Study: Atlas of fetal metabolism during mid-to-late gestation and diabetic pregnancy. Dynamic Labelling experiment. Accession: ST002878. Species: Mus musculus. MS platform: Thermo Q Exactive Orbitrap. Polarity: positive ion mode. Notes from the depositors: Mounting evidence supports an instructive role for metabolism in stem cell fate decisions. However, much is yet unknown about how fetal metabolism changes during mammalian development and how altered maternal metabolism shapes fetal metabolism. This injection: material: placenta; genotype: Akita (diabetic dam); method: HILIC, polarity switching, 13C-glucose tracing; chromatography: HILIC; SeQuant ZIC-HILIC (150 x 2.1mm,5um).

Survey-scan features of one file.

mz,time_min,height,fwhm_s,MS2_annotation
95.086,0.69,8.6e4,30,C7H11+
487.295,1.53,1.8e5,13,
234.076,1.59,5.0e5,16,
836.540,1.59,1.7e5,13,
904.587,1.59,1.5e5,13,
627.532,1.59,9.8e4,13,
768.550,1.69,1.6e5,21,
749.526,1.69,1.1e5,15,
310.309,1.74,4.6e6,12,
591.580,1.74,1.7e6,9,
312.324,1.74,1.3e6,12,
118.065,1.74,1.1e6,15,
338.340,1.74,7.3e5,15,
593.596,1.74,5.6e5,9,
181.158,1.74,4.5e5,15,
485.287,1.74,4.1e5,12,
137.132,1.74,2.7e5,18,
100.076,1.74,2.6e5,15,
244.190,1.74,2.4e5,15,
830.565,1.74,1.9e5,18,
794.601,1.74,1.1e5,18,
140.107,1.74,9.5e4,24,
282.278,1.79,7.6e8,12,
280.263,1.79,1.4e8,12,
563.549,1.79,1.3e8,12,
256.263,1.79,5.0e7,12,
561.533,1.79,3.1e7,12,
284.293,1.79,2.9e7,12,
263.236,1.79,2.0e7,12,
265.252,1.79,2.0e7,12,C18H33O+
537.533,1.79,1.5e7,12,C34H69N2O2+
247.241,1.79,7.3e6,12,C18H31+
245.225,1.79,5.3e6,12,
278.247,1.79,4.3e6,12,
387.179,1.79,3.6e6,12,C22H27O6+
298.273,1.79,3.5e6,12,
782.566,1.79,3.0e6,18,
296.257,1.79,2.9e6,12,
198.184,1.79,2.6e6,12,
559.518,1.79,2.5e6,12,
758.566,1.79,2.4e6,18,PC 34:2; C42H80NO8P [M+H]+
304.260,1.79,2.3e6,12,
184.169,1.79,2.1e6,12,
212.200,1.79,2.0e6,12,
535.518,1.79,1.8e6,12,
170.153,1.79,1.7e6,12,
156.138,1.79,1.5e6,12,
810.597,1.79,1.5e6,21,PC 38:4; C46H84NO8P [M+H]+
302.244,1.79,1.5e6,12,
226.216,1.79,1.5e6,12,
70.569,1.79,1.5e6,12,
760.581,1.79,1.4e6,21,
320.254,1.79,1.4e6,12,
142.122,1.79,1.4e6,12,
109.101,1.79,1.3e6,12,
806.566,1.79,1.3e6,18,
240.231,1.79,1.1e6,12,
786.597,1.79,1.1e6,21,
149.132,1.79,1.0e6,12,
294.241,1.79,1.0e6,12,
404.205,1.79,1.0e6,9,
163.147,1.79,1.0e6,12,
114.091,1.79,9.4e5,12,
808.580,1.79,9.2e5,18,
135.116,1.79,9.1e5,12,
83.085,1.79,8.3e5,12,
105.070,1.79,7.9e5,12,
121.101,1.79,7.8e5,12,
734.566,1.79,7.8e5,21,
128.107,1.79,7.7e5,12,
245.185,1.79,7.3e5,9,
196.169,1.79,7.2e5,12,
71.085,1.79,7.0e5,12,
732.550,1.79,6.8e5,18,
224.200,1.79,6.5e5,12,
165.163,1.79,6.4e5,12,
210.184,1.79,6.4e5,12,
72.044,1.79,6.0e5,12,
261.221,1.79,5.7e5,12,
123.116,1.79,5.3e5,12,
177.163,1.79,5.2e5,12,
179.179,1.79,5.2e5,12,
325.320,1.79,4.9e5,12,
226.179,1.79,4.7e5,15,
182.153,1.79,4.6e5,12,
195.174,1.79,4.4e5,12,
147.116,1.79,4.3e5,12,
111.080,1.79,4.2e5,12,
526.291,1.79,4.1e5,9,
161.132,1.79,4.1e5,12,
191.179,1.79,4.1e5,15,
167.142,1.79,3.9e5,12,
107.085,1.79,3.8e5,12,
175.147,1.79,3.8e5,12,
139.111,1.79,3.7e5,12,
238.216,1.79,3.7e5,12,
151.148,1.79,3.7e5,12,
834.596,1.79,3.5e5,24,
153.127,1.79,3.3e5,12,
70.820,1.79,3.3e5,12,
205.194,1.79,3.3e5,12,
70.065,1.79,3.3e5,12,
756.550,1.79,3.3e5,15,
97.100,1.79,3.2e5,12,
780.550,1.79,3.1e5,24,
193.158,1.79,3.0e5,12,
168.138,1.79,2.9e5,12,
119.085,1.79,2.9e5,12,
140.885,1.79,2.9e5,12,
125.096,1.79,2.8e5,12,
832.580,1.79,2.8e5,21,
170.117,1.79,2.7e5,12,
133.101,1.79,2.6e5,15,
81.069,1.79,2.6e5,12,
153.090,1.79,2.5e5,12,
85.100,1.79,2.3e5,12,
137.095,1.79,2.2e5,21,
209.189,1.79,2.2e5,12,
179.142,1.79,2.2e5,12,
189.163,1.79,2.0e5,12,
97.065,1.79,1.9e5,15,
804.548,1.79,1.9e5,24,
268.262,1.79,1.8e5,15,
270.278,1.79,1.8e5,12,
151.111,1.79,1.6e5,12,
766.571,1.79,1.5e5,18,
154.122,1.79,1.4e5,12,
86.059,1.79,1.3e5,12,
100.112,1.79,1.2e5,21,
223.205,1.79,1.1e5,12,
228.231,1.84,5.4e6,12,C14H29NO [M+H]+
200.200,1.84,3.3e6,9,
703.572,1.84,2.3e6,18,
509.503,1.84,1.5e6,12,
297.289,1.84,8.7e5,15,
511.519,1.84,6.7e5,12,
283.116,1.84,6.6e5,9,
701.556,1.84,5.8e5,15,
254.247,1.84,4.7e5,12,
482.322,1.84,4.3e5,12,
243.182,1.84,4.1e5,12,
276.231,1.84,3.2e5,15,
279.231,1.84,2.5e5,12,
292.225,1.84,1.9e5,18,
706.534,1.84,1.4e5,12,
158.153,1.84,1.4e5,21,
520.507,1.84,1.4e5,24,
88.076,1.84,1.2e5,100,
211.168,1.84,9.9e4,21,
426.356,1.89,2.0e6,9,
428.372,1.89,1.9e6,9,
448.340,1.89,1.6e6,9,
424.340,1.89,1.3e6,12,
568.338,1.89,1.3e6,9,
172.169,1.89,8.0e5,9,
446.325,1.89,3.7e5,9,
496.338,1.94,2.1e7,12,LPC 16:0; C24H50NO7P [M+H]+
524.369,1.94,1.2e7,12,LPC 18:0; C26H54NO7P [M+H]+
520.338,1.94,4.1e6,9,LPC 18:2; C26H50NO7P [M+H]+
400.341,1.94,3.5e6,12,C23H46NO4+
544.338,1.94,3.1e6,12,LPC 20:4; C28H50NO7P [M+H]+
522.354,1.94,2.7e6,12,
518.320,1.94,1.9e6,9,
398.325,1.94,1.3e6,9,
546.351,1.94,1.2e6,12,
396.309,1.94,6.0e5,9,
394.294,1.94,4.2e5,9,
104.107,1.94,3.3e5,12,
171.149,1.94,2.5e5,37,
186.148,1.94,2.4e5,12,
184.073,1.94,1.9e5,9,
123.080,1.94,1.1e5,27,
372.309,1.99,3.4e6,9,
416.335,1.99,7.9e5,9,
217.154,1.99,6.4e5,12,
172.133,1.99,5.7e5,24,
444.367,1.99,4.9e5,12,
120.081,1.99,2.8e5,12,
155.106,1.99,2.5e5,24,
237.122,1.99,1.7e5,9,
647.456,1.99,1.1e5,16,
203.138,2.04,2.2e6,13,
344.278,2.04,1.5e6,9,
414.320,2.04,4.1e5,9,
328.247,2.04,2.7e5,16,
86.097,2.04,2.2e5,22,
234.133,2.04,1.1e5,10,
212.094,2.09,6.6e6,32,C7H18NO4S+
234.076,2.09,9.8e5,23,
170.117,2.09,9.6e5,13,
171.112,2.09,7.3e5,53,C8H15N2O2+
174.021,2.09,6.0e5,10,
201.159,2.09,5.7e5,10,
233.149,2.09,4.2e5,13,
219.133,2.09,3.9e5,10,
184.133,2.09,3.4e5,13,
144.065,2.09,3.2e5,10,
192.159,2.09,2.7e5,10,
300.288,2.09,2.4e5,16,
176.037,2.09,2.4e5,10,
250.050,2.09,2.0e5,23,
124.112,2.09,1.4e5,16,
190.049,2.09,1.3e5,13,
193.094,2.09,9.3e4,20,
304.210,2.15,4.3e5,13,
104.071,2.15,1.7e5,42,
194.084,2.15,1.6e5,42,
234.917,2.15,1.1e5,23,
114.091,2.20,7.1e5,20,
128.953,2.20,4.9e5,106,
258.169,2.20,1.3e5,53,
181.025,2.26,2.1e5,17,C5H10O5P+
302.195,2.26,1.1e5,57,
298.095,2.42,2.8e5,20,5'-methylthioadenosine; C11H15N5O3S [M+H]+
113.115,2.48,3.5e5,16,
95.086,2.59,9.3e4,50,C7H11+
123.060,2.64,4.0e5,17,
123.050,2.64,2.8e5,14,
123.061,2.64,1.4e5,17,
123.048,2.64,9.7e4,17,
123.055,2.70,5.2e7,20,
113.115,2.70,4.1e5,77,
124.052,2.70,4.1e5,20,
153.065,2.81,1.5e5,24,
246.169,2.93,1.1e6,50,
134.027,2.98,3.3e5,30,
191.048,2.98,2.2e5,37,C6H11N2O3S+
220.117,3.04,7.0e5,27,pantothenic acid; C9H17NO5 [M+H]+
142.086,3.04,9.4e4,27,
141.065,3.10,2.2e5,47,C6H9N2O2+
240.101,3.15,4.7e5,27,
232.153,3.21,1.6e6,40,C11H22NO4+
202.179,3.21,1.1e5,20,
268.103,3.43,1.3e6,26,
276.179,3.54,5.4e5,47,CAR 6:0;O; C13H25NO5 [M+H]+
136.061,3.65,3.4e5,27,C5H6N5+
204.043,3.76,1.1e5,30,
137.045,3.76,9.3e4,20,
120.081,3.81,8.4e6,13,C8H10N+
166.086,3.81,7.0e6,10,C9H11NO2 [M+H]+
210.049,3.81,2.3e5,13,
149.059,3.81,1.5e5,13,
193.094,3.81,9.7e4,20,
284.293,3.81,8.8e4,13,
230.138,3.81,8.6e4,40,
114.066,3.87,1.6e6,20,
218.138,3.92,3.1e6,37,
166.072,3.92,1.7e5,23,
114.091,3.92,1.7e5,39,
158.117,3.97,1.3e7,27,
138.054,3.97,1.5e5,27,
84.045,4.03,1.3e5,10,
241.154,4.03,1.2e5,68,
138.042,4.09,2.9e5,14,
112.050,4.09,1.2e5,27,
318.190,4.09,1.1e5,40,
137.045,4.15,2.0e7,20,
138.049,4.15,1.1e6,20,
200.127,4.15,1.5e5,30,
159.027,4.20,2.7e6,23,
130.050,4.20,2.2e6,20,
175.001,4.20,2.5e5,23,
295.065,4.20,1.7e5,23,
137.041,4.20,1.2e5,17,
162.075,4.26,1.1e7,20,Glutamic acid gamma methyl ester; C6H11NO4 [M+H]+
116.070,4.26,1.8e6,20,C5H10NO2+
145.049,4.26,9.2e5,16,
84.045,4.26,3.9e5,16,
209.091,4.26,3.6e5,19,Kynurenine; C10H12N2O3 [M+H]+
192.065,4.26,2.0e5,16,C10H10NO3+
206.039,4.26,2.0e5,20,
184.057,4.26,1.8e5,16,
178.086,4.26,1.8e5,29,
144.095,4.26,1.2e5,13,
132.102,4.31,3.4e6,23,
86.097,4.31,1.3e6,19,
112.050,4.31,3.6e5,16,
144.107,4.31,1.7e5,22,
145.105,4.36,2.0e6,22,
176.065,4.36,9.9e4,19,
144.101,4.41,2.7e7,22,
262.164,4.41,2.0e6,29,CAR 5:0;O; C12H23NO5 [M+H]+
217.067,4.41,6.7e5,16,
79.022,4.41,1.4e5,354,
145.099,4.41,1.1e5,22,
88.076,4.41,9.8e4,46,
76.076,4.41,9.1e4,22,
256.096,4.41,8.6e4,19,
144.096,4.47,1.8e5,19,
204.122,4.52,1.1e8,25,C9H18NO4+
150.058,4.52,1.5e6,16,Methionine; C5H11NO2S [M+H]+
307.042,4.52,5.8e5,13,
186.112,4.52,3.5e5,16,C9H16NO3+
205.120,4.52,3.2e5,19,
104.053,4.52,2.7e5,16,
85.028,4.52,2.4e5,25,
85.028,4.52,2.3e5,25,
291.069,4.58,2.5e6,16,
133.031,4.58,7.0e5,22,
204.130,4.58,5.4e5,22,
204.138,4.58,1.4e5,16,
269.087,4.63,5.2e5,22,
118.070,4.63,3.0e5,28,
193.154,4.63,1.8e5,12,
119.093,4.63,1.5e5,22,
313.050,4.63,1.4e5,15,
321.200,4.68,2.5e6,19,C14H29N2O6+
118.100,4.68,4.9e5,34,
118.075,4.68,2.4e5,31,
138.042,4.68,1.3e5,15,
303.190,4.68,1.0e5,15,
118.067,4.73,2.7e5,21,
118.095,4.73,2.5e5,30,
118.105,4.73,2.0e5,31,
235.164,4.78,3.9e7,21,
118.090,4.78,3.4e6,27,
188.070,4.78,2.0e6,16,
119.083,4.78,1.9e6,27,
118.080,4.78,1.4e6,31,
205.096,4.78,8.4e5,16,
118.079,4.78,6.8e5,28,
118.094,4.78,5.4e5,31,
156.041,4.78,2.7e5,27,
176.091,4.78,8.6e4,15,
118.086,4.83,5.2e8,27,
119.089,4.83,2.9e7,27,
257.146,4.83,5.6e6,24,C10H22N2NaO4+
140.068,4.83,2.1e6,24,
491.303,4.83,1.2e6,21,
374.224,4.83,4.2e5,21,
236.161,4.83,3.1e5,21,
352.242,4.83,2.6e5,18,
273.119,4.83,1.9e5,24,
118.078,4.89,4.2e5,24,
118.101,4.89,4.0e5,25,
118.082,4.93,3.2e6,24,
118.072,4.93,5.0e5,27,
114.091,4.93,1.6e5,37,
248.148,5.03,2.8e6,19,CAR 4:0;O; C11H21NO5 [M+H]+
128.953,5.03,5.3e5,25,
186.112,5.09,8.8e4,16,
138.054,5.14,4.3e6,20,C7H8NO2+
170.092,5.19,2.3e6,17,C7H12N3O2+
166.086,5.19,7.9e5,23,C9H12NO2+
115.050,5.19,4.8e5,17,
133.060,5.19,3.2e5,20,
90.055,5.19,1.5e5,17,
162.112,5.19,9.1e4,20,C7H16NO3+
244.078,5.19,8.6e4,27,
72.081,5.25,5.6e5,17,
112.051,5.25,5.5e5,20,
234.076,5.25,4.9e5,43,
124.087,5.25,4.0e5,17,C6H10N3+
217.067,5.25,2.1e5,20,
266.074,5.25,1.7e5,20,
104.071,5.31,8.5e5,24,C4H10NO2+
148.096,5.31,1.6e5,27,
267.057,5.31,1.4e5,18,
188.127,5.36,1.3e5,24,
174.038,5.43,5.0e5,17,
116.070,5.48,1.8e5,10,
130.086,5.54,1.2e6,17,
176.128,5.54,4.6e5,23,C8H18NO3+
216.122,5.54,1.3e5,27,
182.081,5.59,2.7e6,13,
136.075,5.59,1.3e6,13,C8H10NO+
165.054,5.59,1.2e6,13,
123.044,5.59,5.3e5,13,
166.072,5.59,5.2e5,20,
119.049,5.59,3.2e5,13,
166.053,5.59,2.2e5,13,
147.044,5.59,2.1e5,13,
226.044,5.59,1.7e5,17,
234.133,5.59,8.6e4,23,
189.123,5.65,1.5e5,16,
192.122,5.65,1.0e5,23,
240.108,5.65,1.0e5,20,
70.066,5.70,4.5e5,10,
169.035,5.70,1.8e5,13,
194.084,5.70,1.3e5,56,
88.076,5.70,8.8e4,49,
116.070,5.75,3.0e7,16,
212.094,5.75,6.1e6,59,C7H18NO4S+
152.056,5.75,2.2e6,13,
117.074,5.75,1.7e6,16,
284.098,5.75,1.0e6,13,
224.112,5.75,2.5e5,16,C8H18NO6+
80.948,5.75,9.6e4,20,
160.096,5.81,1.3e6,19,
247.057,5.81,2.0e5,13,
146.081,5.87,8.3e5,16,
306.079,5.87,5.3e5,16,
175.057,5.87,2.3e5,13,
322.053,5.87,1.2e5,16,
100.076,5.87,1.2e5,19,
259.091,5.92,1.4e5,10,
250.050,5.92,1.1e5,13,
152.070,5.92,9.4e4,16,
175.107,5.97,1.3e6,12,
143.081,5.97,6.6e5,12,
